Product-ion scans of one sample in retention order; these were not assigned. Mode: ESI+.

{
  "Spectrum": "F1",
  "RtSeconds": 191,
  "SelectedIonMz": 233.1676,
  "peaks": [[131.0499,100],[145.0675,94],[93.0266,79],[91.0111,74],[215.1543,72],[79.0077,68],[105.0297,65],[233.1682,61],[107.0446,57],[135.0811,54],[149.0984,51],[117.0319,47],[121.0654,44],[149.0640,42],[159.0851,42],[147.0845,41],[119.0468,39],[173.1020,38],[133.0651,36],[161.1016,23],[187.1212,22],[105.0042,21],[97.0216,20],[123.0432,20],[95.0415,19],[95.0057,17],[151.0807,17],[216.1586,16]]
}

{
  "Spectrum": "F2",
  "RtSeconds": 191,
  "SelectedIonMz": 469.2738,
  "peaks": [[184.0456,100],[93.0267,31],[135.0814,31],[307.2117,29],[96.9861,26],[104.0661,20],[84.9836,19],[107.0455,19],[127.0019,18],[215.1552,15],[91.0101,13],[95.0425,13],[133.0650,12],[79.0078,12],[121.0633,11],[145.0680,11],[149.0997,11],[90.9956,10],[131.0496,10],[159.0858,10],[81.0238,10],[100.9815,8],[108.9883,8],[119.0473,7],[173.1033,7],[147.0834,7],[86.0525,7],[149.0630,7]]
}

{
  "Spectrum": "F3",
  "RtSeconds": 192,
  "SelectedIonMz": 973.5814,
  "peaks": [[233.1678,100],[215.1552,59],[325.2236,46],[135.0814,22],[149.0993,22],[234.1719,18],[205.1698,13],[307.2119,10],[216.1587,10],[326.2272,8],[147.0835,7],[121.0634,6],[173.1029,6],[469.2747,6],[159.0852,5],[123.0791,5],[133.0654,4],[137.0971,4],[163.0808,4]]
}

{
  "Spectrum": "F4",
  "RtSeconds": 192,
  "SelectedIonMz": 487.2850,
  "peaks": [[215.1550,100],[233.1676,96],[135.0813,71],[149.0994,57],[121.0635,36],[159.0852,35],[147.0839,27],[93.0265,27],[173.1022,27],[131.0498,26],[145.0679,26],[133.0652,25],[107.0450,25],[205.1695,21],[216.1591,19],[95.0428,17],[234.1712,16],[81.0241,16],[109.0611,13],[119.0477,13],[149.0631,13],[325.2227,13],[123.0794,12],[79.0083,11],[137.0970,10],[161.1010,10],[117.0309,10],[307.2107,10]]
}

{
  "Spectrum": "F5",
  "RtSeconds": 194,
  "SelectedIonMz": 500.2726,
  "peaks": [[184.0451,100],[359.2468,96],[186.0508,73],[185.0481,70],[328.2493,42],[360.2485,35],[133.0662,30],[131.0493,26],[119.0470,25],[159.0859,25],[117.0310,25],[145.0678,22],[91.0100,22],[201.1385,20],[98.9421,20],[105.0279,19],[173.1027,17],[147.0833,17],[81.0236,17],[172.9924,16],[187.0537,16],[107.0472,15],[157.0699,15],[329.2527,15],[121.0641,14],[95.0434,14],[216.0394,13],[129.0188,13]]
}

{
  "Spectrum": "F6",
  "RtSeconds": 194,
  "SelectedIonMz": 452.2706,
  "peaks": [[311.2429,100],[312.2462,21],[280.2458,15],[237.1991,5],[154.9776,5],[135.0819,5],[121.0638,3],[281.2488,3],[95.0418,3]]
}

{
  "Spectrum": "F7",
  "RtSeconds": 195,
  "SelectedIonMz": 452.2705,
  "peaks": [[311.2427,100],[280.2456,18],[312.2452,17],[154.9773,4],[95.0427,4],[135.0812,3]]
}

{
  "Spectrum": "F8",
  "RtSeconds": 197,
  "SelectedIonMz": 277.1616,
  "peaks": [[137.0246,100],[109.0247,15],[81.0243,13],[125.0239,7],[105.0300,6],[117.0318,6],[147.0827,6],[161.0658,5],[119.0461,5],[191.0592,5],[138.0282,5],[79.0071,4],[218.0835,4],[111.0037,4],[91.0101,4],[205.0726,4],[93.0263,4],[151.0119,4],[121.0631,3],[159.0497,3],[133.0701,3],[233.1096,3]]
}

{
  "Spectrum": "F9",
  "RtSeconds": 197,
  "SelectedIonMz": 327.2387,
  "peaks": [[137.0244,100],[95.0427,53],[109.0609,40],[81.0238,35],[133.0653,33],[217.1715,32],[135.0815,30],[147.0833,28],[161.1015,26],[235.1836,25],[119.0475,20],[93.0269,18],[123.0794,17],[149.0992,17],[105.0290,16],[91.0103,14],[107.0452,13],[111.0053,12],[121.0645,12],[67.0054,10],[175.1180,10],[137.0970,10],[79.0080,9],[151.1156,7],[109.0246,7],[96.0456,7],[137.0618,6],[161.0649,6]]
}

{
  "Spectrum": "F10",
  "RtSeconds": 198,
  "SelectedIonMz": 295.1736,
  "peaks": [[137.0247,100],[135.0453,23],[151.0779,22],[293.1933,17],[123.0451,12],[133.0652,10],[107.0456,9],[117.0319,8],[109.0240,8],[157.0682,8],[121.0631,8],[147.0809,8],[138.0275,8],[143.0486,7],[131.0494,7],[156.0618,7],[109.0621,6],[129.0315,6],[105.0319,6],[79.0084,6],[93.0260,6],[119.0473,6],[111.0045,6],[171.0894,6],[178.9541,5],[97.0236,5],[159.0874,5],[175.0832,5]]
}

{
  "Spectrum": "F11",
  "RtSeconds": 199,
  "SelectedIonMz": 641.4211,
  "peaks": [[641.4207,100],[549.3553,98],[221.1295,78],[165.0607,53],[203.1178,47],[550.3589,47],[171.0871,39],[157.0695,39],[215.1187,38],[159.0856,31],[183.0887,30],[121.0631,29],[149.0635,26],[145.0668,24],[207.1120,23],[223.1248,23],[119.0472,23],[151.0426,22],[133.0652,22],[209.1073,20],[173.1026,20],[169.0711,20],[197.1057,19],[251.1591,19],[143.0516,18],[225.1395,18],[211.1234,18],[107.0448,17]]
}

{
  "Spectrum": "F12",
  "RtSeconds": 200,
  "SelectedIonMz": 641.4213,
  "peaks": [[641.4212,100],[549.3552,89],[221.1297,67],[165.0605,47],[203.1178,37],[550.3588,37],[157.0693,33],[215.1187,30],[171.0871,27],[149.0626,24],[145.0672,24],[159.0852,24],[121.0633,22],[197.1056,21],[151.0424,20],[183.0884,20],[209.1068,20],[119.0471,19],[223.1252,19],[133.0653,19],[207.1126,19],[143.0514,17],[251.1586,16],[263.1604,16],[163.0813,15],[169.0710,15],[173.1026,15],[211.1236,14]]
}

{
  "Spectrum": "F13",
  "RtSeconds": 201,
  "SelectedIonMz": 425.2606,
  "peaks": [[109.0613,100],[119.0471,35],[135.0457,30],[159.0512,25],[105.0294,20],[227.1195,16],[147.0485,14],[95.0053,14],[145.0676,13],[91.0102,13],[143.0508,13],[157.0688,12],[309.2646,11],[137.0615,10],[199.0863,10],[121.0268,10],[209.1062,10],[109.0248,10],[254.2276,9],[173.0666,9],[179.0558,9],[149.0618,8],[407.2458,8],[185.0683,8],[81.0242,8],[107.0458,8],[171.0871,8],[131.0467,7]]
}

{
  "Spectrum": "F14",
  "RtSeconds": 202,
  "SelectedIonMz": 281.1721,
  "peaks": [[156.0612,100],[169.0710,95],[143.0514,83],[128.0252,79],[184.0960,76],[157.0688,59],[105.0289,58],[233.1106,57],[133.0656,48],[171.0867,48],[142.0431,46],[159.0496,45],[155.0534,44],[131.0495,43],[119.0476,43],[141.0356,43],[193.0736,43],[183.0879,42],[167.0551,41],[207.0909,41],[129.0324,39],[182.0806,38],[206.0838,38],[170.0769,32],[91.0105,29],[181.0727,28],[208.0987,27],[218.0850,25]]
}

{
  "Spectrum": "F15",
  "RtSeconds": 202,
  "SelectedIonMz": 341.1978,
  "peaks": [[159.0490,100],[131.0498,43],[281.1726,14],[171.0865,10],[160.0527,10],[91.0104,10],[156.0615,9],[119.0469,9],[157.0688,9],[197.1070,7],[105.0291,7],[143.0517,7],[129.0335,7],[121.0628,6],[169.0719,5],[149.0637,5],[199.1221,5],[116.0231,5],[189.1001,5],[145.0669,5],[155.0530,5],[195.0902,4],[223.1248,4],[225.1044,4],[183.0882,4],[133.0652,3],[221.1100,3],[132.0521,3]]
}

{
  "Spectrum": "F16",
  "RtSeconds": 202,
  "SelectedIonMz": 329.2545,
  "peaks": [[135.0814,100],[121.0638,99],[95.0428,53],[81.0239,48],[93.0268,46],[107.0454,40],[237.1989,39],[83.0402,38],[219.1876,37],[149.0996,32],[109.0614,32],[97.0584,28],[311.2438,28],[137.0249,24],[137.0972,22],[79.0081,21],[123.0786,20],[69.0211,19],[163.1181,19],[97.0221,19],[111.0424,16],[111.0763,15],[125.0583,15],[67.0036,14],[136.0851,13],[122.0682,12],[139.0772,12],[220.1910,11]]
}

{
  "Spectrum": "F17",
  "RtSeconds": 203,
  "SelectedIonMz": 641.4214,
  "peaks": [[641.4195,100],[549.3556,82],[221.1295,72],[165.0603,51],[157.0687,44],[215.1184,42],[171.0867,41],[203.1167,39],[418.3594,36],[149.0629,35],[550.3591,35],[207.1117,31],[119.0475,29],[194.0895,28],[133.0650,27],[145.0677,26],[121.0634,25],[159.0851,25],[209.1071,23],[183.0888,23],[197.1057,23],[223.1248,22],[151.0422,22],[109.0613,22],[143.0516,20],[195.0905,20],[251.1588,20],[161.0646,19]]
}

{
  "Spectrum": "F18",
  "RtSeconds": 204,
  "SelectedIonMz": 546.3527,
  "peaks": [[184.0453,100],[104.0659,21],[546.3526,14],[185.0482,6],[124.9621,6],[528.3420,4],[86.0519,4]]
}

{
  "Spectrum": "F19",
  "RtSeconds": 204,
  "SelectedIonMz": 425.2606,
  "peaks": [[109.0612,100],[159.0484,33],[135.0449,33],[119.0476,26],[145.0675,23],[105.0292,21],[143.0512,17],[227.1196,16],[147.0474,15],[173.0661,14],[157.0692,14],[407.2488,13],[137.0611,13],[209.1072,11],[110.0645,11],[95.0065,10],[199.0853,9],[194.0819,9],[179.0569,9],[121.0269,8],[133.0649,8],[255.1184,8],[133.0284,8],[185.0684,8],[107.0453,7],[161.0646,7],[222.0797,7],[172.0589,7]]
}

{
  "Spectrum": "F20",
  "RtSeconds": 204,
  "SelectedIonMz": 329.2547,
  "peaks": [[135.0814,100],[121.0633,98],[95.0424,62],[219.1871,59],[237.1995,48],[107.0453,44],[81.0239,41],[149.0996,37],[93.0266,37],[83.0399,35],[97.0586,33],[123.0790,27],[109.0611,26],[137.0973,23],[311.2446,22],[79.0076,22],[163.1166,18],[98.9426,17],[97.0220,17],[69.0213,15],[111.0408,14],[177.1345,12],[139.0767,11],[67.0050,11],[111.0760,11],[122.0671,8],[136.0845,8],[220.1910,7]]
}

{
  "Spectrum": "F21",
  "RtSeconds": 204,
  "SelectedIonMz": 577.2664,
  "peaks": [[259.1859,100],[241.1738,54],[351.2401,53],[161.1011,36],[175.1186,27],[349.2233,26],[352.2444,17],[260.1909,17],[333.2299,13],[159.0852,13],[147.0830,13],[242.1774,12],[171.0868,12],[173.1026,12],[163.1180,11],[231.1873,11],[105.0288,10],[133.0655,9],[350.2262,8],[135.0826,7],[149.0991,7],[277.1970,7],[121.0619,7],[127.0018,7],[119.0475,7],[199.1225,7],[157.0679,7],[185.1059,6]]
}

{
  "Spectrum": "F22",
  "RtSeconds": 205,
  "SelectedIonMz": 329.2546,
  "peaks": [[98.9423,100],[121.0639,21],[135.0815,20],[107.0452,18],[93.0266,17],[95.0427,17],[79.0080,12],[83.0406,12],[219.1863,11],[289.1361,11],[237.1977,10],[109.0613,10],[116.9558,9],[81.0242,9],[149.0983,8],[97.0586,7],[139.0771,7],[155.0124,7],[311.2426,6],[97.0231,6],[145.0658,5],[69.0208,5],[67.0049,4],[159.0813,4],[91.0105,4],[122.0658,4],[233.0682,4],[123.0798,4]]
}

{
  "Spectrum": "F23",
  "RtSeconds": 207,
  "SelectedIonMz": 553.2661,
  "peaks": [[217.1707,100],[235.1833,97],[325.2200,67],[95.0429,28],[309.2271,28],[137.0981,26],[133.0652,20],[147.0835,20],[236.1876,20],[135.0813,19],[151.1150,19],[81.0242,18],[121.0628,18],[326.2236,17],[218.1757,17],[161.1013,16],[109.0624,15],[341.0386,12],[149.0991,11],[123.0785,11],[230.9714,11],[175.1191,9],[119.0469,8],[551.2475,8],[248.9839,7],[190.9735,7],[93.0277,6],[310.2325,6]]
}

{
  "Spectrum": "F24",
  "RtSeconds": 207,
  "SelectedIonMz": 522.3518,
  "peaks": [[184.0453,100],[104.0660,24],[522.3522,10],[124.9628,7],[185.0484,6],[86.0519,6],[339.2749,3]]
}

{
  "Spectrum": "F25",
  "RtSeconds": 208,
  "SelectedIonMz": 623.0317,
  "peaks": [[623.0319,100],[540.0027,87],[477.9847,31],[558.0133,29],[475.9870,18],[393.9596,17],[455.9816,16],[413.9677,13],[415.9644,12],[541.0049,11],[331.9398,8],[289.9254,6],[351.9478,6],[457.9745,5],[353.9434,4],[395.9570,4],[559.0149,4]]
}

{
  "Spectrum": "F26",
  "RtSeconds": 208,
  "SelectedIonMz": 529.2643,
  "peaks": [[285.2252,100],[211.1810,56],[286.2296,20],[95.0426,10],[229.1942,10],[212.1845,9],[123.0798,8],[109.0613,7],[303.2367,7],[85.0567,6],[137.0970,5],[97.0589,4],[190.9748,3],[111.0789,3],[193.1700,3],[71.0372,3]]
}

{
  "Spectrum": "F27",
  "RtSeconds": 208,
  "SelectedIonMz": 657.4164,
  "peaks": [[149.0631,100],[109.0605,77],[215.1182,36],[184.0457,25],[623.2499,22],[655.2780,17],[159.0488,17],[197.1058,15],[171.0864,15],[225.1043,15],[121.0641,14],[281.1706,13],[147.0481,13],[137.0601,13],[173.0673,11],[145.0677,11],[119.0480,11],[161.0658,11],[293.1731,11],[251.1567,11],[150.0669,11],[211.0869,10],[151.0770,10],[159.0857,10],[143.0499,10],[209.1078,10],[213.1020,9],[169.0714,9]]
}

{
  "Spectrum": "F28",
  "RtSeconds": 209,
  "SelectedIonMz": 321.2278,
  "peaks": [[151.0787,100],[321.2276,29],[135.0457,14],[152.0827,11],[109.0240,7],[149.0620,6],[303.2169,5],[137.0625,5],[121.0634,5],[123.0425,5],[122.0351,4],[81.0237,4],[133.0657,4],[109.0609,4],[165.0966,4],[107.0454,4]]
}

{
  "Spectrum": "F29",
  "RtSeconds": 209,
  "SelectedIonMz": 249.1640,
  "peaks": [[93.0266,100],[121.0630,97],[135.0816,87],[107.0452,64],[79.0076,60],[91.0105,54],[95.0421,43],[133.0655,30],[81.0238,27],[131.0498,25],[105.0287,24],[149.0629,23],[119.0466,22],[95.0056,19],[249.1650,18],[147.0848,14],[145.0668,14],[193.0947,13],[189.1372,12],[67.0046,12],[105.0034,12],[135.0443,12],[109.0251,11],[159.0834,11],[94.0283,11],[185.1018,10],[76.9923,10],[213.1394,10]]
}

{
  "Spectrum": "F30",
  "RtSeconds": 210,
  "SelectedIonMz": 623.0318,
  "peaks": [[623.0317,100],[540.0026,78],[477.9833,29],[558.0145,24],[475.9869,17],[393.9606,15],[455.9804,13],[413.9691,10],[415.9648,10],[541.0051,10],[331.9394,7],[351.9456,6],[457.9771,5],[289.9253,4]]
}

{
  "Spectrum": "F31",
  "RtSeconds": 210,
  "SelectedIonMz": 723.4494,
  "peaks": [[184.0448,100],[109.0605,19],[149.0630,15],[137.0613,14],[721.3925,12],[119.0477,11],[440.2865,9],[145.0656,8],[159.0495,7],[213.1025,7],[133.0654,6],[191.0784,6],[161.0635,6],[723.4583,6],[441.2880,5],[135.0447,5],[157.0677,5],[189.1000,5],[110.0657,5],[183.0911,5],[185.1028,5],[123.0413,5],[361.2261,4],[159.0846,4],[147.0463,4],[580.1642,4],[206.1043,4],[163.0840,4]]
}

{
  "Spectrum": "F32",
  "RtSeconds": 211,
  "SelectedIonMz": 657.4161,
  "peaks": [[149.0631,100],[109.0613,77],[215.1187,41],[121.0631,22],[147.0469,21],[157.0693,20],[119.0468,20],[197.1063,18],[281.1712,16],[145.0670,16],[293.1736,16],[171.0863,15],[225.1051,15],[183.0890,14],[159.0486,14],[173.0668,14],[195.0901,13],[161.0650,12],[133.0654,12],[137.0609,12],[221.1090,12],[143.0519,11],[135.0456,10],[169.0708,10],[209.1070,10],[216.1237,10],[249.1421,10],[427.2527,10]]
}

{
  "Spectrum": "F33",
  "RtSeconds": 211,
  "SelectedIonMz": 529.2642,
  "peaks": [[285.2252,100],[211.1810,68],[286.2285,20],[229.1926,12],[212.1841,12],[109.0615,10],[95.0426,10],[303.2377,9],[123.0792,8],[85.0563,7],[247.2066,6],[190.9736,6],[137.0979,6],[193.1684,5],[111.0766,5],[127.0022,3]]
}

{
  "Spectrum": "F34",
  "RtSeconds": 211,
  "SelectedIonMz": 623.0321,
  "peaks": [[623.0320,100],[540.0029,83],[477.9840,29],[558.0143,26],[475.9879,17],[455.9810,17],[393.9607,16],[415.9648,12],[413.9685,12],[541.0059,9],[331.9398,9],[351.9480,7],[289.9263,5],[457.9762,4],[559.0180,4],[478.9836,4],[353.9467,4]]
}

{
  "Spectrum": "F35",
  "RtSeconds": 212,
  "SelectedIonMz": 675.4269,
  "peaks": [[149.0631,100],[641.2625,88],[109.0612,87],[613.2661,39],[642.2654,36],[581.2394,36],[184.0457,32],[404.1883,23],[197.1061,22],[492.2086,20],[549.2104,19],[147.0470,19],[135.0447,17],[145.0670,17],[121.0638,16],[614.2667,16],[673.2877,16],[215.1182,16],[161.0650,15],[582.2431,14],[137.0606,14],[225.1057,14],[157.0695,13],[432.1834,13],[169.0714,13],[293.1737,12],[159.0487,12],[675.4265,12]]
}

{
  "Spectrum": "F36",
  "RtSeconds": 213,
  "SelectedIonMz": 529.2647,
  "peaks": [[285.2250,100],[211.1810,58],[286.2285,21],[95.0431,10],[109.0609,8],[229.1938,8],[212.1849,7],[85.0562,7],[303.2375,6],[123.0788,6],[247.2056,5],[190.9759,5],[193.1674,5],[137.0963,4],[81.0236,3]]
}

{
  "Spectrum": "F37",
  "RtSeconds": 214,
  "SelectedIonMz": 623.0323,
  "peaks": [[623.0321,100],[540.0026,80],[477.9831,33],[558.0137,29],[475.9874,18],[393.9609,17],[455.9792,16],[413.9675,12],[415.9639,10],[331.9393,10],[541.0067,9],[591.2232,8],[289.9260,7],[351.9469,6],[457.9764,6],[353.9432,5],[373.9527,4],[269.9172,4],[395.9572,4],[478.9844,3]]
}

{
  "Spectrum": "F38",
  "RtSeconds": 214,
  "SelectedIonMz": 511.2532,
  "peaks": [[239.2156,100],[211.1809,85],[132.9598,62],[285.2249,61],[108.9876,56],[313.2587,44],[111.0025,42],[95.0444,40],[123.0794,33],[190.9745,32],[109.0618,28],[127.0027,28],[137.0975,23],[150.9723,23],[84.9840,20],[71.0368,20],[99.0022,18],[509.2708,18],[229.1933,18],[511.2608,17],[96.9864,17],[286.2288,16],[133.0649,16],[111.0775,16],[227.1756,15],[314.2628,15],[128.0069,14],[172.9626,14]]
}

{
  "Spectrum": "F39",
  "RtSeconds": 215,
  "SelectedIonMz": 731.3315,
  "peaks": [[184.0453,100],[635.2503,73],[667.2774,51],[580.2670,51],[636.2540,35],[581.2680,25],[668.2794,20],[731.3306,20],[579.2576,18],[548.2421,14],[575.2289,14],[607.2581,12],[699.3062,12],[637.2584,11],[295.1267,11],[603.2202,10],[608.2573,10],[565.2430,9],[700.3058,8],[604.2234,7],[547.2344,7],[185.0507,7],[549.2441,7],[729.4412,6],[516.2100,6],[582.2712,6],[396.2186,6],[576.2346,6]]
}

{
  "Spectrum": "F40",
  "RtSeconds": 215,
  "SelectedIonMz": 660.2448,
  "peaks": [[601.2291,100],[602.2321,56],[525.2084,26],[555.1857,26],[603.2308,25],[526.2131,13],[556.1901,12],[513.1735,11],[629.2238,11],[527.1933,10],[184.0454,7],[586.2062,7],[557.1885,6],[604.2275,6],[514.1739,5],[657.2619,5],[630.2280,5],[587.2089,5],[528.1974,4],[109.0611,4],[658.2595,3],[574.2430,3]]
}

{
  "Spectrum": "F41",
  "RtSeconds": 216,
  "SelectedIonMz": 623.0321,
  "peaks": [[623.0319,100],[540.0029,95],[477.9836,35],[558.0148,30],[475.9875,20],[393.9601,19],[455.9804,18],[413.9671,13],[415.9640,13],[541.0059,10],[331.9393,10],[457.9776,6],[351.9475,6],[289.9273,6],[559.0202,5],[287.9296,4],[395.9581,4],[478.9865,4],[373.9525,4],[353.9397,4],[291.9221,4]]
}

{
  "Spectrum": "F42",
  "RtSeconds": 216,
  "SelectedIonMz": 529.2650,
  "peaks": [[285.2252,100],[211.1808,63],[286.2274,18],[303.2379,14],[85.0556,12],[109.0617,11],[123.0798,10],[95.0418,9],[229.1926,9],[137.0991,9],[212.1856,8],[111.0762,7],[127.0009,5],[193.1674,5],[247.2083,5],[97.0587,4],[71.0362,4],[67.0050,4]]
}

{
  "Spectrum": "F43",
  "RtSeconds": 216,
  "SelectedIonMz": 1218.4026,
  "peaks": [[549.1748,100],[609.1980,58],[550.1778,56],[591.1873,36],[610.1998,30],[532.1707,26],[551.1768,25],[533.1765,23],[592.1906,20],[627.2087,17],[611.1995,14],[567.1863,14],[534.1772,11],[608.1901,11],[593.1869,9],[628.2113,9],[565.2041,8],[568.1889,7],[552.1774,7],[564.1970,5],[629.2105,4],[535.1787,4],[612.2005,4],[569.1867,3],[566.2075,3],[563.1915,3]]
}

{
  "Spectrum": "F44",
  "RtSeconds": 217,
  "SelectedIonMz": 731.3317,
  "peaks": [[635.2498,100],[636.2548,47],[667.2786,37],[580.2654,32],[184.0449,24],[575.2267,19],[668.2796,15],[516.2119,15],[581.2695,15],[699.3038,14],[607.2536,14],[548.2371,14],[579.2609,13],[637.2592,12],[576.2317,11],[547.2320,9],[515.2031,8],[603.2227,8],[533.2158,8],[700.3073,7],[565.2396,7],[608.2596,6],[517.2139,6],[731.3282,6],[639.2802,5],[534.2214,5],[611.2863,5],[549.2415,5]]
}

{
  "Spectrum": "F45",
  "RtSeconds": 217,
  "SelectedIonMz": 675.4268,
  "peaks": [[476.1766,100],[184.0455,78],[444.1492,56],[109.0613,50],[149.0632,49],[477.1791,27],[388.1548,23],[416.1547,23],[215.1203,18],[135.0465,18],[672.2788,17],[445.1541,16],[418.1679,15],[145.0666,14],[137.0606,14],[157.0689,13],[197.1060,12],[138.0210,11],[133.0648,11],[209.1069,11],[673.2834,10],[173.0675,10],[171.0855,9],[161.0652,9],[121.0621,9],[389.1566,9],[159.0509,9],[419.1691,9]]
}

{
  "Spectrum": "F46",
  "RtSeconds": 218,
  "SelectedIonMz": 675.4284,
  "peaks": [[184.0457,100],[109.0612,73],[149.0625,38],[476.1756,19],[444.1502,19],[145.0675,17],[157.0677,17],[197.1050,15],[159.0844,15],[173.1040,14],[161.0653,13],[135.0452,13],[211.1233,12],[121.0641,12],[133.0648,11],[173.0668,11],[137.0612,11],[119.0472,11],[209.1059,11],[215.1180,11],[159.0500,10],[169.0706,10],[171.0870,10],[185.1053,9],[179.0773,9],[107.0446,9],[416.1503,8],[143.0506,8]]
}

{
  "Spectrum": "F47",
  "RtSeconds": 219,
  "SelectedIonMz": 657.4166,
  "peaks": [[655.3143,100],[149.0626,64],[109.0615,31],[623.2510,15],[259.1456,14],[157.0707,13],[119.0467,13],[595.2900,12],[587.2243,11],[161.0654,11],[550.2510,11],[195.0919,10],[137.0608,10],[184.0458,9],[147.0470,9],[133.0642,9],[215.1176,9],[197.1048,9],[209.1060,9],[151.0801,9],[169.0725,8],[179.0766,8],[343.2277,8],[145.0665,8],[251.1569,8],[657.4150,8],[199.1215,7],[588.2332,7]]
}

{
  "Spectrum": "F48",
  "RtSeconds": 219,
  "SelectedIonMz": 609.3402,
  "peaks": [[609.3386,100],[549.2455,7],[607.3223,5],[549.1774,5],[533.2139,4],[593.2369,4],[550.1748,3],[591.2526,2],[551.1716,2],[606.4285,2],[561.2151,2],[550.2516,2],[531.2382,2],[477.1864,2],[504.1738,2],[520.2451,1],[123.0046,1],[505.2085,1],[532.1660,1],[478.1902,1],[592.2675,1],[519.2364,1],[506.2252,1],[177.0963,1],[607.2525,1],[121.0271,1],[551.2358,1],[562.2130,1]]
}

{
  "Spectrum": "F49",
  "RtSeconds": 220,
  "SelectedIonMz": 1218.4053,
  "peaks": [[609.2706,100],[549.1751,56],[609.1967,38],[610.2713,37],[550.1835,24],[591.1872,22],[610.2052,19],[611.2537,17],[551.1718,16],[184.0449,16],[628.2116,15],[532.1712,14],[587.2275,12],[627.2082,12],[533.1721,12],[592.1920,10],[612.2519,10],[567.1912,10],[588.2264,10],[593.1938,7],[534.1773,6],[611.1921,6],[749.2864,6],[631.1780,5],[608.2568,4],[608.1750,4],[566.2152,4],[568.1876,4]]
}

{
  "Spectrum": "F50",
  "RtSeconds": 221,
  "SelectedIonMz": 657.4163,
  "peaks": [[655.2773,100],[623.2488,84],[607.2542,68],[109.0613,68],[595.2532,67],[149.0637,65],[618.2501,62],[624.2512,57],[613.2657,54],[579.2563,46],[259.1485,46],[564.2399,37],[581.2725,36],[601.2374,36],[565.2806,36],[629.2397,35],[596.2570,32],[157.0681,31],[555.2012,31],[643.2555,30],[577.2057,30],[215.1189,30],[608.2581,30],[605.2393,29],[547.2277,29],[552.2686,28],[619.2560,27],[145.0669,27]]
}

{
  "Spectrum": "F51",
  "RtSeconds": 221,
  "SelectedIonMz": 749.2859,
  "peaks": [[587.2281,100],[588.2308,43],[184.0451,24],[589.2313,11],[749.2861,9],[543.2347,4]]
}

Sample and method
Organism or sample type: Pseudo-nitzschia multistriata
Acquired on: impact HD
Study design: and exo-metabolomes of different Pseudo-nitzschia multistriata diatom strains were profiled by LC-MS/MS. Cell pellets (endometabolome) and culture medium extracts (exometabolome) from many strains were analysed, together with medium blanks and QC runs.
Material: cells (endometabolome)
Study: Pseudo-nitzschia multistriata
Tags: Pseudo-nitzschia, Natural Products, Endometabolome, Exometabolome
